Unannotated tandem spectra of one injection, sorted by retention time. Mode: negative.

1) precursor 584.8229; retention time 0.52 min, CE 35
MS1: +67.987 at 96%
| m/z | rel. int. |
|---|---|
| 86.276 | 16 |
| 104.649 | 19 |
| 147.293 | 26 |
| 147.303 | 21 |
| 147.312 | 68 |
| 147.322 | 31 |
| 147.331 | 25 |
| 147.339 | 20 |
| 147.375 | 20 |
| 173.400 | 23 |
| 173.409 | 100 |
| 244.886 | 28 |
| 267.624 | 16 |
| 380.859 | 19 |

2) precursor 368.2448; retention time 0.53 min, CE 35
| m/z | rel. int. |
|---|---|
| 71.037 | 16 |
| 101.922 | 14 |
| 140.940 | 17 |
| 164.082 | 16 |
| 199.044 | 41 |
| 224.076 | 58 |
| 251.998 | 16 |
| 296.097 | 61 |
| 310.128 | 16 |
| 324.092 | 100 |

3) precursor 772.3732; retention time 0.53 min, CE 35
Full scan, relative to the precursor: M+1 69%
| m/z | rel. int. |
|---|---|
| 85.904 | 18 |
| 100.933 | 79 |
| 115.920 | 42 |
| 122.039 | 44 |
| 158.974 | 100 |
| 174.838 | 32 |
| 205.772 | 37 |
| 257.827 | 36 |
| 387.057 | 39 |
| 410.914 | 45 |
| 553.602 | 37 |
| 707.579 | 47 |
| 743.066 | 41 |

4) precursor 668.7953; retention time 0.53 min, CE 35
| m/z | rel. int. |
|---|---|
| 85.064 | 53 |
| 112.985 | 56 |
| 113.893 | 59 |
| 122.010 | 64 |
| 159.902 | 61 |
| 305.150 | 63 |
| 396.786 | 97 |
| 396.847 | 100 |
| 447.165 | 70 |
| 558.368 | 56 |
| 649.780 | 74 |
| 666.026 | 62 |

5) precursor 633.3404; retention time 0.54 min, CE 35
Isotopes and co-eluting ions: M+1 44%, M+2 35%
| m/z | rel. int. |
|---|---|
| 172.983 | 100 |
| 178.825 | 88 |
| 237.874 | 78 |
| 261.855 | 75 |
| 324.828 | 76 |
| 440.774 | 83 |
| 448.687 | 88 |
| 537.586 | 76 |

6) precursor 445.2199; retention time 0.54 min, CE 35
| m/z | rel. int. |
|---|---|
| 68.995 | 28 |
| 79.945 | 4 |
| 101.922 | 3 |
| 104.953 | 7 |
| 112.985 | 100 |
| 122.063 | 3 |
| 170.174 | 3 |
| 196.854 | 4 |
| 269.339 | 4 |

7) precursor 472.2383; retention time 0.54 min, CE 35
| m/z | rel. int. |
|---|---|
| 163.011 | 72 |
| 303.350 | 73 |
| 405.456 | 80 |
| 463.920 | 100 |

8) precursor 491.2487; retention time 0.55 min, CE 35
| m/z | rel. int. |
|---|---|
| 100.933 | 100 |
| 115.920 | 56 |
| 122.084 | 12 |
| 158.975 | 83 |
| 236.083 | 11 |
| 286.784 | 10 |
| 354.358 | 12 |
| 356.440 | 11 |
| 392.178 | 13 |
| 460.135 | 11 |

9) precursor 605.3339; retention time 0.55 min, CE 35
| m/z | rel. int. |
|---|---|
| 75.099 | 28 |
| 86.024 | 27 |
| 100.933 | 87 |
| 108.972 | 24 |
| 112.985 | 31 |
| 158.975 | 100 |
| 209.934 | 27 |
| 257.809 | 25 |
| 282.158 | 26 |
| 479.511 | 29 |

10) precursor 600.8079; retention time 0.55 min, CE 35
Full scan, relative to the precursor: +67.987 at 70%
| m/z | rel. int. |
|---|---|
| 89.023 | 39 |
| 112.085 | 37 |
| 161.114 | 38 |
| 205.144 | 36 |
| 244.888 | 45 |
| 260.872 | 100 |
| 316.161 | 37 |
| 328.860 | 63 |
| 360.249 | 41 |
| 393.892 | 41 |
| 396.846 | 58 |
| 464.835 | 54 |
| 481.819 | 40 |
| 506.119 | 37 |

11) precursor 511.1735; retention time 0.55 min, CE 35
| m/z | rel. int. |
|---|---|
| 102.956 | 81 |
| 154.000 | 24 |
| 184.189 | 24 |
| 238.930 | 54 |
| 333.072 | 100 |
| 367.192 | 27 |
| 465.169 | 71 |

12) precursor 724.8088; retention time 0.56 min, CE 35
| m/z | rel. int. |
|---|---|
| 100.060 | 40 |
| 112.985 | 100 |
| 293.905 | 45 |
| 384.876 | 64 |
| 398.114 | 48 |
| 667.227 | 44 |
| 677.902 | 50 |
| 688.815 | 54 |

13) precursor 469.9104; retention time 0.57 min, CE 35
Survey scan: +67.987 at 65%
| m/z | rel. int. |
|---|---|
| 72.956 | 42 |
| 122.072 | 46 |
| 129.975 | 100 |
| 187.103 | 53 |
| 253.021 | 41 |
| 378.361 | 39 |

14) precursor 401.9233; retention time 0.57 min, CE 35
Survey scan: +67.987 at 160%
| m/z | rel. int. |
|---|---|
| 68.095 | 29 |
| 129.003 | 30 |
| 129.975 | 100 |
| 335.682 | 27 |

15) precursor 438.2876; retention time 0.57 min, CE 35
| m/z | rel. int. |
|---|---|
| 84.942 | 80 |
| 98.944 | 79 |
| 107.032 | 91 |
| 257.864 | 91 |
| 310.187 | 90 |
| 346.012 | 100 |

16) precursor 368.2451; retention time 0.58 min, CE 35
| m/z | rel. int. |
|---|---|
| 68.890 | 14 |
| 70.905 | 13 |
| 133.876 | 16 |
| 199.045 | 33 |
| 224.076 | 59 |
| 296.096 | 48 |
| 310.356 | 16 |
| 324.091 | 100 |

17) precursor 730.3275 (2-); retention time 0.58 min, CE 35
| m/z | rel. int. |
|---|---|
| 147.288 | 17 |
| 147.297 | 18 |
| 147.306 | 42 |
| 147.316 | 44 |
| 147.327 | 24 |
| 158.975 | 21 |
| 173.407 | 100 |
| 462.285 | 31 |
| 552.335 | 27 |
| 594.383 | 22 |
| 684.433 | 51 |
| 704.604 | 17 |
| 796.581 | 18 |
| 980.334 | 17 |

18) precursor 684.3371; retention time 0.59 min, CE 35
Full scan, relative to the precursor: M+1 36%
| m/z | rel. int. |
|---|---|
| 112.985 | 100 |
| 113.007 | 33 |
| 185.140 | 36 |
| 196.003 | 40 |
| 211.202 | 38 |
| 222.890 | 35 |
| 350.395 | 37 |
| 503.284 | 39 |

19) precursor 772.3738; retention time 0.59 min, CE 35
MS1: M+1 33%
| m/z | rel. int. |
|---|---|
| 100.933 | 75 |
| 115.920 | 31 |
| 122.042 | 31 |
| 129.857 | 28 |
| 141.072 | 25 |
| 154.163 | 28 |
| 158.974 | 100 |
| 160.966 | 30 |
| 165.120 | 37 |
| 178.128 | 32 |
| 291.847 | 39 |
| 421.268 | 39 |
| 509.727 | 36 |
| 569.810 | 38 |

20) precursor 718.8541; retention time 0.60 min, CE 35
| m/z | rel. int. |
|---|---|
| 94.988 | 66 |
| 112.981 | 80 |
| 122.022 | 84 |
| 122.154 | 65 |
| 174.956 | 100 |
| 251.219 | 79 |
| 352.259 | 84 |
| 365.140 | 72 |
| 438.071 | 73 |
| 452.081 | 80 |
| 641.874 | 85 |

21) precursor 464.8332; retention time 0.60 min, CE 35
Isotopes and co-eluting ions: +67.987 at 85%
| m/z | rel. int. |
|---|---|
| 146.922 | 11 |
| 260.872 | 100 |
| 282.034 | 11 |
| 294.844 | 11 |
| 328.859 | 47 |

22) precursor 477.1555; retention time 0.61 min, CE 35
| m/z | rel. int. |
|---|---|
| 84.934 | 15 |
| 93.107 | 15 |
| 200.050 | 14 |
| 293.122 | 16 |
| 361.311 | 17 |
| 465.398 | 16 |
| 477.156 | 100 |

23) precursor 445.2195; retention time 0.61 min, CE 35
| m/z | rel. int. |
|---|---|
| 68.995 | 36 |
| 104.953 | 7 |
| 112.985 | 100 |
| 184.221 | 5 |
| 189.216 | 5 |
| 205.065 | 5 |
| 380.977 | 6 |

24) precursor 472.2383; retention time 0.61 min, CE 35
| m/z | rel. int. |
|---|---|
| 71.051 | 12 |
| 173.407 | 100 |
| 173.942 | 13 |
| 243.188 | 12 |

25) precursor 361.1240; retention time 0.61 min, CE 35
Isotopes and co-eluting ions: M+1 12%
| m/z | rel. int. |
|---|---|
| 61.988 | 100 |
| 87.904 | 6 |
| 147.911 | 6 |
| 197.944 | 6 |

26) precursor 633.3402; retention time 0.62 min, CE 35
| m/z | rel. int. |
|---|---|
| 90.897 | 84 |
| 98.980 | 79 |
| 130.172 | 93 |
| 159.174 | 95 |
| 322.854 | 88 |
| 441.433 | 92 |
| 449.905 | 87 |
| 456.684 | 100 |
| 504.971 | 95 |
| 540.154 | 99 |

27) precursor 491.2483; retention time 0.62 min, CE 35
| m/z | rel. int. |
|---|---|
| 70.006 | 8 |
| 80.037 | 7 |
| 100.933 | 100 |
| 115.920 | 33 |
| 147.079 | 9 |
| 158.975 | 63 |
| 233.136 | 8 |
| 268.741 | 8 |
| 331.266 | 17 |
| 445.352 | 18 |
| 450.926 | 8 |
| 466.793 | 8 |

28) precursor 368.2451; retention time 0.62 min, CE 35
| m/z | rel. int. |
|---|---|
| 122.134 | 13 |
| 122.141 | 16 |
| 176.064 | 14 |
| 199.045 | 20 |
| 224.076 | 39 |
| 268.066 | 18 |
| 296.097 | 31 |
| 324.092 | 100 |
| 339.209 | 14 |
| 352.006 | 13 |

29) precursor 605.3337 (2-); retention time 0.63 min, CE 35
| m/z | rel. int. |
|---|---|
| 112.985 | 14 |
| 115.920 | 15 |
| 158.974 | 45 |
| 173.399 | 13 |
| 173.408 | 100 |
| 182.773 | 10 |
| 385.604 | 10 |
| 458.613 | 12 |
| 487.068 | 11 |
| 558.639 | 11 |
| 611.905 | 10 |
| 638.315 | 11 |
| 638.565 | 10 |
| 802.444 | 12 |

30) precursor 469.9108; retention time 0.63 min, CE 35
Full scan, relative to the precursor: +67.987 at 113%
| m/z | rel. int. |
|---|---|
| 79.071 | 26 |
| 90.073 | 27 |
| 129.975 | 100 |
| 153.060 | 27 |
| 175.164 | 31 |
| 196.113 | 27 |
| 197.963 | 27 |
| 233.738 | 24 |
| 241.179 | 30 |
| 412.319 | 27 |

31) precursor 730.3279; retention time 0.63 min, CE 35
| m/z | rel. int. |
|---|---|
| 100.934 | 39 |
| 106.002 | 28 |
| 121.986 | 33 |
| 158.975 | 61 |
| 315.878 | 37 |
| 370.657 | 28 |
| 462.289 | 100 |
| 552.334 | 52 |
| 553.092 | 36 |
| 594.386 | 37 |
| 684.432 | 50 |
| 686.705 | 33 |
| 687.305 | 29 |

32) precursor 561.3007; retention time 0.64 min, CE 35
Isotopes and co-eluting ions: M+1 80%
| m/z | rel. int. |
|---|---|
| 92.034 | 47 |
| 96.007 | 47 |
| 112.985 | 100 |
| 134.059 | 46 |
| 196.866 | 49 |
| 437.693 | 47 |
| 476.012 | 56 |

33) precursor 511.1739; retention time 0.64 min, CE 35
| m/z | rel. int. |
|---|---|
| 80.064 | 19 |
| 101.068 | 21 |
| 102.956 | 100 |
| 161.863 | 22 |
| 221.983 | 19 |
| 238.930 | 51 |
| 247.233 | 21 |
| 328.254 | 24 |
| 333.072 | 67 |
| 465.168 | 77 |
| 467.215 | 21 |
| 490.236 | 19 |

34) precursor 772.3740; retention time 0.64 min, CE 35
| m/z | rel. int. |
|---|---|
| 85.937 | 22 |
| 100.933 | 94 |
| 109.867 | 29 |
| 114.887 | 34 |
| 115.920 | 51 |
| 122.023 | 37 |
| 124.965 | 37 |
| 130.112 | 35 |
| 158.975 | 100 |
| 185.943 | 50 |
| 527.349 | 52 |
| 594.381 | 77 |

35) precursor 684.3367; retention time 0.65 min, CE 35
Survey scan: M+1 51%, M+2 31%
| m/z | rel. int. |
|---|---|
| 82.004 | 27 |
| 84.067 | 31 |
| 98.050 | 34 |
| 112.985 | 100 |
| 127.009 | 30 |
| 311.882 | 32 |
| 332.079 | 33 |
| 398.682 | 35 |
| 424.070 | 34 |
| 597.268 | 39 |
| 608.348 | 37 |
| 651.947 | 39 |
| 662.011 | 31 |

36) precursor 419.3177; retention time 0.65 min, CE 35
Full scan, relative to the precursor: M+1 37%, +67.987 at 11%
| m/z | rel. int. |
|---|---|
| 89.024 | 100 |
| 122.120 | 27 |
| 163.843 | 22 |
| 357.283 | 28 |
| 414.761 | 23 |

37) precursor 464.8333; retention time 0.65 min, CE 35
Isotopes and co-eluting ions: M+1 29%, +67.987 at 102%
| m/z | rel. int. |
|---|---|
| 126.050 | 12 |
| 177.824 | 12 |
| 197.223 | 14 |
| 216.806 | 13 |
| 225.791 | 13 |
| 249.730 | 13 |
| 260.872 | 100 |
| 279.144 | 13 |
| 309.931 | 16 |
| 328.859 | 36 |
| 396.848 | 24 |
| 404.997 | 16 |
| 438.866 | 13 |

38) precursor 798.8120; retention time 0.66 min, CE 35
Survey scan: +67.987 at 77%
| m/z | rel. int. |
|---|---|
| 87.089 | 22 |
| 95.103 | 23 |
| 103.079 | 28 |
| 122.146 | 35 |
| 122.151 | 61 |
| 161.983 | 51 |
| 186.928 | 58 |
| 254.915 | 100 |
| 323.015 | 50 |
| 405.227 | 59 |
| 429.419 | 54 |
| 501.281 | 53 |
| 570.170 | 59 |

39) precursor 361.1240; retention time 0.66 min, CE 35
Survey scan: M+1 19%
| m/z | rel. int. |
|---|---|
| 61.988 | 100 |
| 265.747 | 6 |
| 270.328 | 7 |
| 302.105 | 6 |

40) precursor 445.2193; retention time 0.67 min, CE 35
| m/z | rel. int. |
|---|---|
| 68.995 | 35 |
| 73.874 | 4 |
| 104.953 | 7 |
| 112.985 | 100 |
| 169.139 | 4 |
| 203.891 | 4 |
| 312.044 | 5 |
| 337.892 | 4 |
| 370.365 | 5 |
| 441.085 | 4 |

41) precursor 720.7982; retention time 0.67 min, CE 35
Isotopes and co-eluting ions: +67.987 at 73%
| m/z | rel. int. |
|---|---|
| 231.744 | 76 |
| 237.223 | 67 |
| 299.762 | 97 |
| 444.109 | 77 |
| 448.852 | 100 |
| 654.708 | 82 |

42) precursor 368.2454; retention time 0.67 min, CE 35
| m/z | rel. int. |
|---|---|
| 140.857 | 15 |
| 156.998 | 17 |
| 199.045 | 19 |
| 214.849 | 16 |
| 224.076 | 43 |
| 229.809 | 15 |
| 294.301 | 14 |
| 296.097 | 59 |
| 324.092 | 100 |

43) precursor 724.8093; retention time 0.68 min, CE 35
| m/z | rel. int. |
|---|---|
| 122.141 | 73 |
| 173.904 | 62 |
| 198.880 | 71 |
| 199.035 | 58 |
| 224.839 | 62 |
| 234.793 | 59 |
| 248.900 | 100 |
| 330.288 | 69 |
| 452.864 | 77 |
| 584.983 | 67 |
| 586.045 | 75 |

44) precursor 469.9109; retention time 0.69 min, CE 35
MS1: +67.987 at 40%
| m/z | rel. int. |
|---|---|
| 76.104 | 28 |
| 88.079 | 27 |
| 105.008 | 28 |
| 129.975 | 100 |
| 209.010 | 28 |
| 263.021 | 31 |
| 393.753 | 33 |

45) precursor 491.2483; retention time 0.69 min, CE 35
| m/z | rel. int. |
|---|---|
| 68.907 | 9 |
| 100.933 | 100 |
| 115.920 | 41 |
| 158.975 | 97 |
| 222.280 | 8 |
| 227.736 | 9 |
| 277.966 | 8 |
| 342.901 | 10 |
| 445.352 | 15 |

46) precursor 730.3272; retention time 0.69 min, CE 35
| m/z | rel. int. |
|---|---|
| 93.129 | 42 |
| 100.933 | 100 |
| 158.976 | 49 |
| 211.256 | 36 |
| 294.091 | 38 |
| 326.057 | 36 |
| 462.286 | 69 |
| 467.035 | 37 |
| 593.559 | 50 |
| 632.110 | 44 |
| 684.432 | 55 |

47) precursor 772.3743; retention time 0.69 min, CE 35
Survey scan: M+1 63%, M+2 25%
| m/z | rel. int. |
|---|---|
| 100.933 | 35 |
| 115.920 | 43 |
| 122.039 | 27 |
| 158.974 | 100 |
| 169.159 | 25 |
| 248.194 | 34 |
| 295.233 | 32 |
| 321.986 | 34 |
| 761.622 | 42 |

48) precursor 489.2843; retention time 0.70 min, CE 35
| m/z | rel. int. |
|---|---|
| 68.995 | 25 |
| 111.006 | 22 |
| 112.985 | 100 |
| 136.839 | 23 |
| 234.177 | 24 |
| 399.199 | 29 |
| 401.482 | 29 |
| 412.389 | 28 |
| 434.330 | 26 |
| 480.567 | 24 |

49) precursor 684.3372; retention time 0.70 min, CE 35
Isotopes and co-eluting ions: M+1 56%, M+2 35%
| m/z | rel. int. |
|---|---|
| 112.985 | 100 |
| 116.102 | 86 |
| 203.173 | 78 |
| 275.265 | 80 |
| 325.329 | 85 |
| 354.401 | 87 |
| 406.280 | 82 |
| 617.822 | 83 |

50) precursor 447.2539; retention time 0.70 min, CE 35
| m/z | rel. int. |
|---|---|
| 68.995 | 19 |
| 103.902 | 9 |
| 112.985 | 47 |
| 121.971 | 9 |
| 146.854 | 9 |
| 146.960 | 29 |
| 161.057 | 8 |
| 174.955 | 100 |
| 242.942 | 30 |
| 338.420 | 10 |

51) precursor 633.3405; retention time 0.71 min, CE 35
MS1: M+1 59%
| m/z | rel. int. |
|---|---|
| 110.116 | 60 |
| 200.194 | 61 |
| 216.092 | 65 |
| 268.149 | 100 |
| 300.043 | 65 |
| 403.904 | 62 |

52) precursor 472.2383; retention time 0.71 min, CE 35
| m/z | rel. int. |
|---|---|
| 73.924 | 87 |
| 142.869 | 97 |
| 153.989 | 86 |
| 372.885 | 100 |

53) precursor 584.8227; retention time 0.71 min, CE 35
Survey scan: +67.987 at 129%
| m/z | rel. int. |
|---|---|
| 138.131 | 71 |
| 244.886 | 100 |
| 256.741 | 67 |
| 288.274 | 71 |
| 312.874 | 93 |
| 366.030 | 64 |
| 380.859 | 71 |
| 545.445 | 72 |

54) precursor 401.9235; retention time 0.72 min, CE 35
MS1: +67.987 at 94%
| m/z | rel. int. |
|---|---|
| 90.086 | 27 |
| 107.014 | 24 |
| 129.975 | 100 |
| 189.815 | 28 |
| 241.816 | 25 |
| 363.273 | 28 |

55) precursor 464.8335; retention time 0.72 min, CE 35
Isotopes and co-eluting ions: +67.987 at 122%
| m/z | rel. int. |
|---|---|
| 77.878 | 19 |
| 122.105 | 17 |
| 146.923 | 19 |
| 197.785 | 19 |
| 254.734 | 15 |
| 260.872 | 100 |
| 282.790 | 15 |
| 328.859 | 60 |
| 396.845 | 44 |
| 421.431 | 18 |

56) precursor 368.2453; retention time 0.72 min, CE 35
| m/z | rel. int. |
|---|---|
| 113.054 | 19 |
| 156.998 | 17 |
| 199.045 | 22 |
| 224.076 | 60 |
| 268.067 | 18 |
| 274.964 | 19 |
| 296.096 | 59 |
| 321.986 | 17 |
| 324.091 | 100 |

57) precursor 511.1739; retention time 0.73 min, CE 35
| m/z | rel. int. |
|---|---|
| 102.956 | 100 |
| 112.985 | 50 |
| 147.144 | 27 |
| 238.931 | 44 |
| 297.750 | 26 |
| 299.723 | 23 |
| 315.061 | 26 |
| 317.226 | 25 |
| 333.072 | 79 |
| 449.941 | 21 |
| 465.169 | 65 |

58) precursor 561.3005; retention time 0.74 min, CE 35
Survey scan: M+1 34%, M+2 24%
| m/z | rel. int. |
|---|---|
| 99.098 | 73 |
| 147.195 | 83 |
| 149.157 | 100 |
| 174.865 | 74 |
| 192.965 | 69 |
| 245.942 | 90 |
| 319.703 | 90 |

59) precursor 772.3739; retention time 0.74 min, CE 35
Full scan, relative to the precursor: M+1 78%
| m/z | rel. int. |
|---|---|
| 100.933 | 65 |
| 115.920 | 88 |
| 115.924 | 28 |
| 119.895 | 28 |
| 156.972 | 38 |
| 158.924 | 32 |
| 158.974 | 85 |
| 219.087 | 38 |
| 273.971 | 37 |
| 328.339 | 41 |
| 462.285 | 50 |
| 540.591 | 45 |
| 594.379 | 100 |
| 726.476 | 64 |

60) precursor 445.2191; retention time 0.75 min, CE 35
| m/z | rel. int. |
|---|---|
| 68.995 | 37 |
| 104.953 | 9 |
| 112.985 | 100 |
| 121.926 | 4 |
| 121.931 | 4 |
| 366.758 | 4 |
| 399.371 | 4 |
| 409.000 | 5 |
| 418.877 | 4 |

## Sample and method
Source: Homo sapiens
Instrument: Obitrap ID-X Tribrid
Decomposition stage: Skeletonised
Method: HILIC, negative ESI, metabolomics
Material: tibial bone
Clinical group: deceased body donor
Time: 219 days post-mortem
Data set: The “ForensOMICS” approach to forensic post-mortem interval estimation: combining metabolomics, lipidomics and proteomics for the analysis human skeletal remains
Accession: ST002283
